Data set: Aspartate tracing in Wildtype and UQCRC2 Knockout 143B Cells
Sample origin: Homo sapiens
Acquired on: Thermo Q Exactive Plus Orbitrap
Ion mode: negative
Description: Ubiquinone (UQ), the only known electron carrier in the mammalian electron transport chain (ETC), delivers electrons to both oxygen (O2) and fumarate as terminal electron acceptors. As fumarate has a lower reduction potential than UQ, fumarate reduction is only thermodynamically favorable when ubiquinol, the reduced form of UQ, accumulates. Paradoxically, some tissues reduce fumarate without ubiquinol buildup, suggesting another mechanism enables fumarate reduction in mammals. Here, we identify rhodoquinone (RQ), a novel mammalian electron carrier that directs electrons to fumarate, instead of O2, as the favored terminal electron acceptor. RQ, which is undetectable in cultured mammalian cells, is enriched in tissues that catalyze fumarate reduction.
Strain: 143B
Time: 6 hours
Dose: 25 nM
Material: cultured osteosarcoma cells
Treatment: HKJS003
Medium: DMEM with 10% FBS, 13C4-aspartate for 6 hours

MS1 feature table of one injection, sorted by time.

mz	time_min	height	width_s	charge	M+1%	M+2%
164.107	3.60	3.8e4	41	-	-	-
198.113	3.60	3.4e4	38	-	-	-
201.149	3.60	2.3e4	17	-	-	-
218.102	3.63	1.3e5	38	-	-	-
127.896	3.63	2.3e4	16	-	-	-
139.075	3.65	1.3e5	26	-	-	-
87.044	3.67	2.3e5	55	-	-	-
133.990	3.67	1.6e5	12	-	-	-
157.129	3.67	8.2e4	13	-	-	-
114.935	3.67	5.3e4	6	-	-	-
99.018	3.67	3.5e4	13	-	-	-
179.070	3.67	3.1e4	12	-	-	-
178.086	3.67	2.5e4	10	-	-	-
105.018	3.70	3.9e4	45	-	-	-
156.138	3.70	2.8e4	32	-	-	-
191.107	3.70	2.7e4	35	-	-	-
157.130	3.72	7.2e4	9	-	-	-
157.112	3.72	3.4e4	7	-	-	-
128.070	3.72	2.8e4	19	-	-	-
112.998	3.72	2.4e4	6	-	-	-
379.154	3.72	2.3e4	13	-	-	-
186.157	3.75	2.9e4	25	-	-	-
150.091	3.75	2.6e4	6	-	-	-
96.976	3.75	2.6e4	48	-	-	-
236.096	3.75	2.5e4	79	-	-	-
137.034	3.77	1.7e5	20	-	-	-
157.115	3.77	6.8e4	6	-	-	-
138.055	3.77	5.7e4	28	-	-	-
130.040	3.77	4.8e4	9	-	-	-
123.080	3.77	4.2e4	228	-	-	-
98.948	3.77	2.9e4	20	-	-	-
123.007	3.77	2.7e4	7	-	-	-
93.044	3.80	6.4e4	20	-	-	-
122.060	3.80	5.0e4	29	-	-	-
108.020	3.80	4.1e4	6	-	-	-
156.110	3.80	2.8e4	68	-	-	-
350.017	3.80	2.6e4	19	-	-	-
102.063	3.80	2.3e4	31	-	-	-
345.126	3.82	3.8e4	9	1	17	-
79.956	3.82	2.7e4	13	-	-	-
157.186	3.82	2.5e4	33	-	-	-
188.100	3.82	2.3e4	13	-	-	-
157.115	3.84	7.1e4	9	-	-	-
148.050	3.84	3.6e4	13	-	-	-
85.028	3.87	2.3e5	28	-	-	-
361.150	3.87	2.9e4	25	-	-	-
152.070	3.89	3.9e4	153	-	-	-
156.138	3.89	2.9e4	9	-	-	-
139.039	3.89	2.5e4	41	-	-	-
92.927	3.89	2.5e4	6	-	-	-
108.020	3.92	4.8e4	10	-	-	-
84.989	3.92	3.3e4	42	-	-	-
178.902	3.92	2.7e4	47	-	-	-
191.081	3.94	9.5e4	17	-	-	-
211.170	3.94	4.0e4	33	-	-	-
179.055	3.94	3.1e4	51	-	-	-
125.034	3.94	3.1e4	6	-	-	-
120.044	3.94	3.0e4	22	-	-	-
181.122	3.94	2.7e4	6	-	-	-
111.080	3.94	2.6e4	79	-	-	-
116.933	3.94	2.3e4	25	-	-	-
114.935	3.97	5.0e4	7	-	-	-
186.084	3.97	3.1e4	31	-	-	-
93.030	3.97	3.0e4	22	-	-	-
140.034	3.97	2.9e4	16	-	-	-
197.081	3.97	2.6e4	19	-	-	-
209.117	3.97	2.6e4	15	-	-	-
239.871	3.97	2.3e4	15	-	-	-
146.965	3.99	6.3e4	36	-	-	-
192.102	3.99	4.0e4	112	-	-	-
82.040	3.99	3.7e4	47	-	-	-
186.077	3.99	3.0e4	15	-	-	-
201.076	3.99	2.9e4	39	-	-	-
208.097	3.99	2.6e4	13	-	-	-
312.011	3.99	2.5e4	31	-	-	-
112.998	3.99	2.5e4	16	-	-	-
125.899	4.01	4.9e4	22	-	-	-
128.070	4.01	2.3e4	10	-	-	-
194.905	4.04	1.0e5	128	-	-	-
108.020	4.04	4.5e4	9	-	-	-
99.007	4.04	3.7e4	44	-	-	-
162.957	4.04	3.3e4	39	-	-	-
134.864	4.04	3.0e4	58	-	-	-
187.107	4.04	2.8e4	41	-	-	-
187.060	4.04	2.7e4	13	-	-	-
186.157	4.04	2.7e4	15	-	-	-
132.055	4.06	1.6e5	31	-	-	-
121.051	4.06	6.3e4	10	-	-	-
92.024	4.06	6.2e4	15	-	-	-
148.050	4.06	5.9e4	28	-	-	-
105.044	4.06	5.5e4	10	-	-	-
130.040	4.06	5.1e4	17	-	-	-
118.040	4.06	5.0e4	38	-	-	-
95.024	4.06	4.4e4	65	-	-	-
81.044	4.06	4.2e4	32	-	-	-
79.956	4.06	3.1e4	13	-	-	-
246.056	4.06	2.4e4	12	-	-	-
166.086	4.06	2.3e4	6	-	-	-
166.060	4.06	2.3e4	9	-	-	-
238.869	4.09	3.7e4	22	-	-	-
